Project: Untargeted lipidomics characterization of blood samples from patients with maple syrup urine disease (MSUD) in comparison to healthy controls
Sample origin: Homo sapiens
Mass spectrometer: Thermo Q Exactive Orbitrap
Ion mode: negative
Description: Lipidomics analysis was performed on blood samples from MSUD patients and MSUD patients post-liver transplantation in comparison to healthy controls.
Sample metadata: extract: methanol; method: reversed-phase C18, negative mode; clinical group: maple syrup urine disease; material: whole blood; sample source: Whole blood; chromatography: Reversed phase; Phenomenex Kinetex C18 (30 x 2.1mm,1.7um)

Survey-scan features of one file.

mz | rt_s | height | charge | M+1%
937.7062 | 228 | 1.0e5 | 1 | 85
773.6342 | 228 | 8.7e4 | 1 | 66
1109.9216 | 228 | 4.6e4 | - | -
425.1101 | 228 | 3.0e4 | - | -
367.3584 | 229 | 1.3e5 | - | -
964.7260 | 229 | 6.0e4 | - | -
520.3515 | 229 | 3.7e4 | - | -
667.5160 | 229 | 2.9e4 | - | -
963.7200 | 229 | 4.1e4 | - | -
129.0181 | 229 | 3.9e4 | - | -
937.7515 | 230 | 1.2e5 | 1 | 69
887.7321 | 230 | 7.6e4 | - | -
369.1276 | 230 | 7.2e4 | - | -
453.3953 | 230 | 5.6e4 | - | -
132.8666 | 230 | 5.5e4 | - | -
1152.8919 | 230 | 5.4e4 | - | -
337.2061 | 230 | 5.4e4 | - | -
792.5297 | 230 | 5.0e4 | - | -
353.3429 | 230 | 4.1e4 | - | -
1154.9049 | 230 | 3.6e4 | - | -
134.8637 | 230 | 3.4e4 | - | -
367.2619 | 230 | 3.3e4 | - | -
403.3251 | 230 | 2.9e4 | - | -
227.0147 | 230 | 2.5e4 | - | -
963.7666 | 230 | 1.4e5 | 1 | 68
966.7398 | 230 | 1.0e5 | 1 | 58
397.3325 | 230 | 9.7e4 | - | -
1179.9188 | 230 | 8.5e4 | 1 | 99
425.3641 | 230 | 8.5e4 | - | -
1165.9050 | 230 | 8.1e4 | 1 | 81
383.3170 | 230 | 6.7e4 | - | -
968.8650 | 230 | 6.1e4 | 1 | 66
381.3741 | 230 | 6.0e4 | - | -
1193.9355 | 230 | 5.8e4 | 1 | 73
1191.9197 | 230 | 5.3e4 | - | -
290.9690 | 230 | 5.0e4 | - | -
315.1453 | 230 | 4.4e4 | - | -
739.5108 | 230 | 4.4e4 | - | -
212.9788 | 230 | 4.4e4 | - | -
905.6592 | 230 | 4.2e4 | - | -
1151.8828 | 230 | 3.8e4 | - | -
649.0098 | 230 | 3.5e4 | - | -
136.0755 | 230 | 3.4e4 | - | -
965.7322 | 231 | 5.7e4 | - | -
737.5386 | 231 | 4.3e4 | - | -
236.0962 | 231 | 4.0e4 | - | -
536.4066 | 231 | 3.7e4 | - | -
313.1917 | 231 | 3.6e4 | - | -
295.2281 | 231 | 2.8e4 | - | -
467.2868 | 231 | 9.5e4 | 1 | 33
968.7550 | 231 | 8.9e4 | 1 | 70
498.1713 | 231 | 3.8e4 | - | -
1109.8716 | 231 | 3.7e4 | - | -
1155.9189 | 231 | 3.6e4 | - | -
965.7820 | 232 | 2.1e5 | 1 | 68
889.7508 | 232 | 1.9e5 | 1 | 60
309.1745 | 232 | 1.3e5 | - | -
301.1660 | 232 | 5.4e4 | - | -
457.3177 | 232 | 5.0e4 | - | -
313.2387 | 232 | 4.7e4 | - | -
236.9769 | 232 | 4.5e4 | - | -
321.2107 | 232 | 4.1e4 | - | -
375.1665 | 232 | 3.6e4 | - | -
202.0287 | 232 | 3.5e4 | - | -
303.1450 | 232 | 3.4e4 | - | -
665.3560 | 232 | 3.4e4 | - | -
207.0116 | 233 | 1.4e5 | - | -
944.8652 | 233 | 1.2e5 | 1 | 73
1181.9353 | 233 | 1.2e5 | 1 | 78
1167.9207 | 233 | 1.1e5 | 1 | 82
267.1716 | 233 | 1.1e5 | - | -
273.0981 | 233 | 8.5e4 | - | -
1195.9505 | 233 | 8.0e4 | 1 | 76
443.2424 | 233 | 7.1e4 | - | -
150.0008 | 233 | 6.8e4 | - | -
341.2700 | 233 | 5.8e4 | - | -
255.2190 | 233 | 5.4e4 | - | -
397.2266 | 233 | 4.6e4 | - | -
431.1946 | 233 | 4.0e4 | - | -
294.1829 | 233 | 3.9e4 | - | -
991.7966 | 233 | 3.7e4 | - | -
695.5476 | 233 | 3.5e4 | - | -
282.1713 | 233 | 2.6e4 | - | -
426.3676 | 233 | 2.6e4 | - | -
944.7547 | 233 | 2.1e5 | 1 | 63
341.1959 | 233 | 1.8e5 | - | -
313.1750 | 233 | 1.3e5 | - | -
183.0118 | 233 | 1.1e5 | - | -
970.8812 | 233 | 1.1e5 | 1 | 64
288.0308 | 233 | 1.1e5 | - | -
315.1814 | 233 | 8.7e4 | - | -
369.3012 | 233 | 8.3e4 | - | -
239.0959 | 233 | 8.3e4 | - | -
675.1872 | 233 | 7.9e4 | - | -
255.1970 | 233 | 7.6e4 | - | -
257.1759 | 233 | 6.9e4 | - | -
166.0864 | 233 | 6.2e4 | - | -
407.2658 | 233 | 6.1e4 | - | -
794.5471 | 233 | 4.9e4 | - | -
311.1501 | 233 | 4.9e4 | - | -
